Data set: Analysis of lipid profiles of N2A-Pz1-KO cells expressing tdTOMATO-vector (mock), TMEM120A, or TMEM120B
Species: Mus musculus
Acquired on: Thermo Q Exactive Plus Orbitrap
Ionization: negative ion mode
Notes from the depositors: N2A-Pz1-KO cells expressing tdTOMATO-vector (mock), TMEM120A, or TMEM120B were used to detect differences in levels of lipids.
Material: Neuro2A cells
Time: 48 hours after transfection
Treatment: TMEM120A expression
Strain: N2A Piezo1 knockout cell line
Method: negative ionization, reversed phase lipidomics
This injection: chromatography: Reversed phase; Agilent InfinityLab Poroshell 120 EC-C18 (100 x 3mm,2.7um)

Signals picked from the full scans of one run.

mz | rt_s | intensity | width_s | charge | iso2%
956.906 | 1014 | 2.3e5 | 10 | 1 | -
215.092 | 1014 | 4.3e4 | 158 | - | -
981.874 | 1015 | 4.8e4 | 10 | 1 | -
239.129 | 1015 | 8.3e4 | 5 | 1 | -
350.125 | 1019 | 6.4e4 | 379 | - | -
201.113 | 1019 | 4.5e4 | 186 | - | -
426.877 | 1019 | 1.2e5 | 319 | - | -
286.039 | 1020 | 7.2e4 | 13 | - | -
365.237 | 1020 | 4.1e4 | 17 | - | -
239.129 | 1021 | 8.1e4 | 7 | - | -
239.096 | 1023 | 5.9e4 | 14 | - | -
286.039 | 1023 | 7.2e4 | 3 | - | -
447.005 | 1023 | 4.5e4 | 180 | - | -
429.053 | 1025 | 5.8e4 | 46 | - | -
286.039 | 1027 | 7.4e4 | 8 | - | -
830.847 | 1027 | 5.6e4 | 9 | - | -
829.876 | 1027 | 6.2e4 | 20 | - | -
890.869 | 1027 | 4.9e4 | 9 | 1 | -
242.221 | 1027 | 4.7e4 | 149 | - | -
905.820 | 1028 | 4.9e4 | 8 | 1 | -
831.850 | 1028 | 3.9e4 | 7 | - | -
239.129 | 1031 | 9.1e4 | 17 | - | -
958.921 | 1033 | 9.8e4 | 10 | 1 | 26
243.953 | 1035 | 1.3e5 | 76 | - | -
318.905 | 1036 | 5.2e4 | 202 | - | -
345.969 | 1038 | 4.5e4 | 40 | - | -
429.053 | 1039 | 6.7e4 | 20 | - | -
279.233 | 1040 | 7.0e4 | 309 | - | -
233.103 | 1041 | 5.0e4 | 206 | - | -
291.989 | 1042 | 6.8e4 | 427 | - | -
292.025 | 1044 | 1.6e5 | 435 | 1 | -
341.092 | 1044 | 7.3e4 | 397 | - | -
389.291 | 1045 | 5.8e4 | 232 | - | -
1054.891 | 1045 | 4.2e4 | 8 | 1 | -
239.129 | 1046 | 7.5e4 | 7 | - | -
241.108 | 1046 | 4.2e4 | 81 | - | -
277.145 | 1047 | 4.2e4 | 137 | - | -
1053.887 | 1047 | 5.9e4 | 9 | - | -
429.053 | 1048 | 6.2e4 | 14 | - | -
239.096 | 1048 | 6.4e4 | 14 | - | -
266.052 | 1050 | 1.9e5 | 307 | 1 | -
399.251 | 1050 | 9.8e4 | 16 | - | -
921.874 | 1050 | 5.5e4 | 16 | 1 | -
228.205 | 1050 | 4.4e4 | 239 | - | -
341.223 | 1050 | 4.3e4 | 13 | - | -
324.179 | 1050 | 3.9e4 | 31 | - | -
368.242 | 1050 | 9.3e4 | 15 | - | -
980.916 | 1050 | 4.2e4 | 6 | 1 | -
860.886 | 1051 | 6.1e4 | 12 | - | -
623.954 | 1051 | 5.2e4 | 58 | - | -
313.191 | 1051 | 4.4e4 | 12 | - | -
299.259 | 1051 | 3.8e4 | 91 | - | -
858.879 | 1051 | 2.6e5 | 12 | - | -
918.899 | 1051 | 2.2e5 | 12 | 1 | 23
343.124 | 1051 | 1.4e5 | 399 | - | -
427.283 | 1051 | 1.0e5 | 25 | - | -
286.039 | 1051 | 8.8e4 | 21 | - | -
315.056 | 1052 | 1.6e5 | 408 | 1 | -
894.855 | 1052 | 5.7e4 | 11 | - | -
315.093 | 1052 | 9.0e4 | 377 | - | -
619.923 | 1052 | 4.1e4 | 226 | - | -
344.092 | 1053 | 7.1e4 | 405 | - | -
315.254 | 1053 | 6.5e4 | 269 | - | -
393.268 | 1053 | 3.9e4 | 56 | - | -
859.883 | 1053 | 1.6e5 | 11 | - | -
340.210 | 1053 | 9.0e4 | 12 | - | -
261.067 | 1053 | 4.6e4 | 11 | - | -
228.160 | 1053 | 4.4e4 | 56 | - | -
430.871 | 1054 | 1.7e5 | 411 | 1 | -
488.895 | 1054 | 1.6e5 | 376 | - | -
257.240 | 1054 | 1.1e5 | 248 | - | -
895.859 | 1054 | 4.8e4 | 9 | - | -
243.179 | 1055 | 5.9e4 | 123 | - | -
267.233 | 1056 | 4.5e4 | 91 | - | -
286.039 | 1056 | 9.5e4 | 4 | - | -
239.129 | 1057 | 8.0e4 | 7 | - | -
342.091 | 1057 | 6.7e4 | 219 | - | -
429.054 | 1058 | 7.7e4 | 11 | 1 | -
239.095 | 1058 | 6.2e4 | 3 | - | -
270.252 | 1060 | 6.3e4 | 237 | - | -
286.039 | 1061 | 8.5e4 | 4 | - | -
479.323 | 1061 | 1.5e5 | 423 | - | -
429.053 | 1062 | 6.6e4 | 2 | - | -
239.129 | 1064 | 8.8e4 | 9 | - | -
429.053 | 1064 | 6.8e4 | 5 | - | -
239.096 | 1065 | 5.0e4 | 9 | - | -
285.271 | 1066 | 1.3e5 | 69 | - | -
429.054 | 1070 | 8.3e4 | 5 | - | -
286.039 | 1072 | 1.0e5 | 12 | - | -
429.054 | 1072 | 8.2e4 | 4 | - | -
241.056 | 1074 | 4.7e4 | 112 | - | -
239.129 | 1075 | 8.4e4 | 8 | 1 | -
239.096 | 1075 | 5.4e4 | 7 | - | -
286.039 | 1077 | 1.0e5 | 5 | - | -
429.054 | 1077 | 7.9e4 | 4 | - | -
417.211 | 1077 | 4.4e4 | 190 | - | -
215.922 | 1081 | 5.0e4 | 67 | - | -
286.039 | 1081 | 1.0e5 | 9 | - | -
239.096 | 1081 | 6.4e4 | 33 | - | -
200.997 | 1087 | 4.8e4 | 245 | - | -
